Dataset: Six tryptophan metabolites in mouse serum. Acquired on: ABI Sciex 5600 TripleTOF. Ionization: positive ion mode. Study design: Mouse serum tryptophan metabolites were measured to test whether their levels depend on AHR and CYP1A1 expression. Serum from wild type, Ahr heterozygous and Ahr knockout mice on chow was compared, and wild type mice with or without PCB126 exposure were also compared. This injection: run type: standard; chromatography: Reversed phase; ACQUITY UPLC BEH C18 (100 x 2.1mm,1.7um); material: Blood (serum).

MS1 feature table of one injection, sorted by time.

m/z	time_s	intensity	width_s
867.582	839	7.9e2	59
443.334	839	7.7e2	76
944.550	839	7.3e2	26
879.539	841	1.3e3	33
654.435	841	1.2e3	17
309.134	841	1.1e3	17
820.459	841	9.3e2	17
422.253	841	8.3e2	33
796.522	844	1.5e3	26
801.529	844	1.1e3	29
871.548	844	9.6e2	43
663.411	844	7.2e2	12
856.589	846	1.4e3	14
126.960	846	9.0e2	14
690.439	846	8.0e2	24
680.414	846	6.8e2	21
901.519	846	6.8e2	19
882.577	846	6.1e2	26
804.056	848	1.3e3	21
754.449	848	1.1e3	50
745.479	848	1.1e3	12
718.575	848	8.7e2	55
825.577	848	8.6e2	12
397.754	848	8.4e2	31
698.403	851	1.4e3	17
865.525	851	1.3e3	17
752.547	851	1.3e3	19
848.618	851	1.1e3	21
808.461	851	8.8e2	33
904.484	851	8.4e2	12
785.533	851	8.3e2	24
864.504	851	8.0e2	29
887.515	851	8.0e2	12
819.072	851	7.4e2	26
825.043	851	7.2e2	31
836.613	853	1.3e3	12
899.498	853	9.9e2	21
885.509	853	9.6e2	14
822.597	853	9.1e2	36
692.441	853	8.2e2	24
609.524	853	7.7e2	45
801.033	853	7.7e2	17
842.528	853	7.4e2	19
730.431	855	1.1e3	17
836.542	855	1.1e3	26
319.161	855	7.7e2	81
798.030	855	7.0e2	14
795.062	858	1.5e3	43
768.463	858	1.3e3	33
718.464	858	1.2e3	33
918.528	858	7.4e2	12
634.405	858	6.3e2	12
815.050	858	6.2e2	12
297.241	858	5.0e2	29
807.070	860	1.2e3	43
888.515	860	7.2e2	17
792.043	860	5.7e2	17
389.254	860	5.6e2	19
884.499	863	1.4e3	38
873.546	863	1.3e3	17
357.804	863	1.2e3	90
891.540	863	9.1e2	14
476.310	863	8.2e2	64
844.598	863	8.1e2	17
726.438	863	7.9e2	19
753.587	865	1.5e3	76
868.525	865	1.4e3	17
704.519	865	1.2e3	14
743.582	865	1.2e3	24
980.575	865	1.1e3	29
864.562	865	9.9e2	45
892.594	865	9.1e2	67
755.457	865	6.4e2	24
421.755	867	1.2e3	67
662.438	867	1.1e3	21
419.250	867	8.8e2	33
881.493	867	6.3e2	38
352.306	867	5.6e2	10
392.288	867	3.8e2	24
650.438	870	1.5e3	12
525.375	870	1.2e3	93
853.612	870	9.6e2	24
520.338	870	5.7e2	19
733.450	870	4.4e2	14
936.555	872	1.5e3	12
440.358	872	1.2e3	14
499.317	872	1.1e3	10
892.540	872	1.1e3	14
875.567	872	1.0e3	17
865.562	872	9.4e2	21
994.550	872	6.4e2	52
708.446	872	4.6e2	19
837.541	872	4.6e2	19
817.559	874	1.4e3	17
679.441	874	1.1e3	43
906.493	874	1.1e3	21
770.509	874	1.0e3	52
916.519	874	9.1e2	57
908.594	874	8.9e2	14
690.438	874	7.4e2	12
700.416	874	6.3e2	45
736.447	874	6.0e2	26
644.391	874	6.0e2	19
546.354	874	6.0e2	43
373.220	874	5.4e2	76
924.519	877	9.2e2	71
436.257	877	9.1e2	36
424.773	877	7.9e2	50
980.566	877	7.6e2	14
930.567	877	5.9e2	29
635.413	877	5.0e2	29
145.954	877	4.0e2	31
903.542	879	1.3e3	33
395.220	879	1.1e3	14
804.052	879	9.0e2	21
764.560	879	7.0e2	29
857.584	882	1.4e3	90
852.592	882	1.1e3	14
845.528	882	6.1e2	19
827.537	882	4.6e2	17
825.576	884	1.5e3	33
777.579	884	1.4e3	78
963.561	884	1.2e3	31
732.445	884	1.1e3	93
807.058	884	1.1e3	14
884.519	884	8.9e2	17
738.435	884	7.6e2	19
793.050	884	6.0e2	31
880.551	886	8.5e2	21
888.514	886	7.4e2	17
796.070	886	4.9e2	24
754.448	889	9.5e2	12
891.540	889	8.7e2	14
904.480	889	7.8e2	19
433.259	889	7.6e2	26
690.434	889	7.2e2	26
873.539	889	7.1e2	26
914.570	889	6.8e2	17
984.550	889	6.7e2	29
735.565	889	4.9e2	21
797.546	891	1.1e3	10
871.552	891	1.1e3	24
906.508	891	8.2e2	33
706.464	891	6.8e2	62
666.435	891	6.7e2	19
733.454	891	6.3e2	10
747.473	891	6.2e2	19
727.547	891	6.1e2	40
115.964	891	3.9e2	21
428.779	893	5.2e2	17
315.179	893	5.0e2	38
888.557	896	1.4e3	21
505.349	896	1.3e3	59
636.423	896	1.2e3	21
825.050	896	8.0e2	21
780.082	896	7.0e2	14
724.448	896	6.7e2	29
936.545	896	6.7e2	24
882.581	896	6.3e2	21
385.348	896	6.3e2	43
766.479	896	4.7e2	17
844.582	896	4.0e2	24
870.606	896	3.8e2	19
954.502	896	3.5e2	24
811.532	898	9.8e2	14
665.423	898	8.3e2	69
893.594	898	7.5e2	52
755.543	898	7.3e2	69
283.264	898	6.5e2	48
686.401	898	6.3e2	36
926.533	898	6.1e2	36
674.438	901	6.4e2	19
672.422	901	6.1e2	26
720.444	901	5.3e2	40
609.525	901	5.2e2	17
802.046	901	4.0e2	14
784.480	903	8.9e2	24
865.528	903	7.6e2	31
770.520	903	7.4e2	14
718.572	903	7.3e2	33
843.576	903	6.6e2	38
83.997	905	1.2e3	257
864.571	905	1.1e3	12
830.061	905	9.5e2	26
891.529	905	8.1e2	24
885.516	905	8.1e2	24
128.961	905	3.3e2	14
853.609	908	7.3e2	14
928.488	908	5.4e2	17
829.055	908	5.2e2	17
925.509	908	4.8e2	14
904.552	910	1.2e3	62
910.529	910	9.6e2	21
436.267	910	9.0e2	31
884.515	910	8.0e2	12
901.525	910	6.8e2	19
626.402	910	4.9e2	40
918.545	910	4.2e2	26
100.957	910	4.0e2	24
838.554	912	1.5e3	69
767.541	912	1.2e3	12
404.782	912	5.4e2	19
752.463	912	5.1e2	19
865.559	915	1.0e3	12
609.396	915	8.5e2	52
867.529	915	6.8e2	19
879.546	917	1.4e3	33
356.295	917	6.2e2	40
748.581	917	5.8e2	21
898.585	920	9.6e2	21
825.540	920	9.1e2	26
923.506	920	6.0e2	21
799.567	922	1.4e3	57
803.600	922	1.2e3	109
888.529	922	1.1e3	31
752.555	922	1.1e3	38
733.454	922	8.8e2	17
809.649	922	7.8e2	17
907.569	922	7.8e2	26
928.553	922	7.2e2	57
184.073	922	6.9e2	50
507.364	922	6.1e2	38
445.758	922	5.8e2	50
443.334	922	5.7e2	17
824.040	924	1.3e3	14
884.496	924	1.0e3	12
434.258	924	8.4e2	33
772.480	924	6.7e2	50
734.510	924	6.0e2	55
816.053	924	6.0e2	33
633.279	924	5.5e2	38
913.546	924	5.1e2	24
676.417	924	5.0e2	40
866.577	927	1.4e3	114
897.555	927	1.3e3	33
424.272	927	1.1e3	69
884.534	927	8.5e2	21
383.319	927	6.9e2	76
416.784	927	6.8e2	57
599.505	927	6.6e2	62
717.562	929	1.1e3	48
875.567	929	1.0e3	14
905.490	929	8.0e2	26
421.799	929	7.5e2	24
848.616	929	7.4e2	40
273.168	929	5.0e2	55
839.555	931	1.4e3	19
823.036	931	1.3e3	40
929.486	931	1.2e3	21
392.228	931	8.1e2	29
837.545	934	1.2e3	40
890.527	934	1.2e3	83
682.465	934	1.1e3	33
636.424	934	9.6e2	14
796.509	934	5.5e2	36
371.367	936	1.3e3	154
444.757	936	1.2e3	19
884.510	936	1.1e3	24
652.419	936	1.1e3	29
814.041	936	1.1e3	26
690.443	936	1.0e3	19
964.573	936	8.7e2	33
871.548	939	1.5e3	55
916.577	939	1.5e3	12
798.533	939	1.1e3	21
780.073	941	1.4e3	43
848.039	941	1.3e3	12
916.590	941	1.1e3	48
730.592	941	9.5e2	52
419.252	941	6.7e2	48
805.001	943	1.5e3	19
824.031	943	1.4e3	17
885.505	943	9.9e2	24
762.506	943	9.5e2	81
787.533	943	7.9e2	14
888.544	946	1.5e3	21
788.605	946	1.2e3	36
634.411	946	1.1e3	105
844.601	946	9.5e2	21
931.574	946	8.4e2	59
299.295	946	7.4e2	36
397.183	948	1.2e3	26
648.424	948	1.2e3	81
443.335	948	8.5e2	31
898.574	950	1.4e3	24
363.182	950	1.0e3	12
788.595	950	1.0e3	29
875.584	953	1.3e3	17
746.461	953	1.2e3	119
381.349	953	1.1e3	17
928.486	955	1.5e3	24
864.512	955	1.2e3	36
353.158	955	9.3e2	86
184.985	955	6.5e2	90
798.600	958	1.2e3	14
860.523	958	1.0e3	17
126.961	960	1.5e3	88
817.056	960	1.5e3	31
869.533	960	1.1e3	100
738.548	960	1.0e3	36
678.428	960	1.0e3	19
811.550	962	1.1e3	19
716.444	962	6.4e2	24
778.585	965	1.3e3	29
898.584	965	1.2e3	17
744.542	965	1.2e3	52
928.553	965	1.0e3	26
767.535	969	1.4e3	17
813.019	972	1.3e3	21
580.362	972	1.3e3	45
739.550	972	1.2e3	19
676.429	972	1.1e3	19
447.386	972	9.4e2	29
389.256	974	1.4e3	45
860.539	974	1.1e3	24
805.500	974	9.5e2	29
820.538	977	1.2e3	36
468.392	977	1.0e3	17
787.538	979	7.2e2	14
351.215	981	1.2e3	19
730.465	981	1.0e3	21
384.291	984	1.2e3	57
885.504	984	1.0e3	26
397.381	986	1.1e3	38
780.089	988	1.5e3	17
380.752	988	1.5e3	26
847.562	988	1.1e3	21
443.334	988	5.8e2	17
805.070	988	4.8e2	19
789.548	991	1.5e3	29
803.599	991	1.3e3	24
344.792	991	1.3e3	31
909.519	991	1.3e3	17
892.532	991	9.4e2	29
367.197	991	9.1e2	40
228.196	993	1.1e3	38
309.132	996	1.2e3	59
788.558	996	1.2e3	19
775.051	996	1.2e3	31
438.378	996	9.9e2	29
361.271	996	7.3e2	31
421.259	998	1.5e3	21
762.574	998	1.2e3	17
339.163	998	1.2e3	29
813.046	1000	1.3e3	33
785.521	1000	1.3e3	26
868.537	1000	1.1e3	43
845.541	1003	1.2e3	24
797.532	1005	1.3e3	21
837.031	1005	1.2e3	24
636.384	1005	1.0e3	17
909.502	1007	1.4e3	10
796.559	1010	1.3e3	14
871.546	1010	6.4e2	29
381.351	1012	1.2e3	26
506.360	1012	1.1e3	38
351.213	1012	8.6e2	24
184.986	1012	6.3e2	29
386.172	1015	1.5e3	33
830.056	1017	1.4e3	21
803.050	1017	1.4e3	17
898.579	1019	1.5e3	19
430.253	1019	1.2e3	33
60.044	1019	1.0e3	164
826.610	1019	1.0e3	17
767.592	1019	8.3e2	24
570.458	1022	1.4e3	14
487.362	1022	1.4e3	14
488.368	1022	1.3e3	17
339.167	1022	1.2e3	24
808.114	1024	1.4e3	14
441.212	1024	1.2e3	10
355.283	1024	1.1e3	10
810.018	1026	9.5e2	19
821.035	1029	5.2e2	17
763.586	1031	1.4e3	33
851.597	1031	1.2e3	17
651.444	1031	9.6e2	14
444.339	1034	1.3e3	19
852.546	1034	1.1e3	31
788.045	1036	1.3e3	12
338.172	1036	1.2e3	33
895.620	1036	1.0e3	24
756.184	1036	1.0e3	26
784.480	1038	1.4e3	19
108.080	1038	1.1e3	121
143.958	1038	1.0e3	52
403.788	1038	1.0e3	14
257.136	1038	7.0e2	17
85.940	1041	5.4e2	33
796.511	1043	8.5e2	17
319.162	1045	9.1e2	40
184.987	1045	8.9e2	38
341.306	1048	1.1e3	12
797.611	1048	8.2e2	19
90.507	1048	5.4e2	12
78.999	1050	4.0e2	29
864.503	1055	8.6e2	17
354.252	1055	8.5e2	12
100.954	1055	7.0e2	19
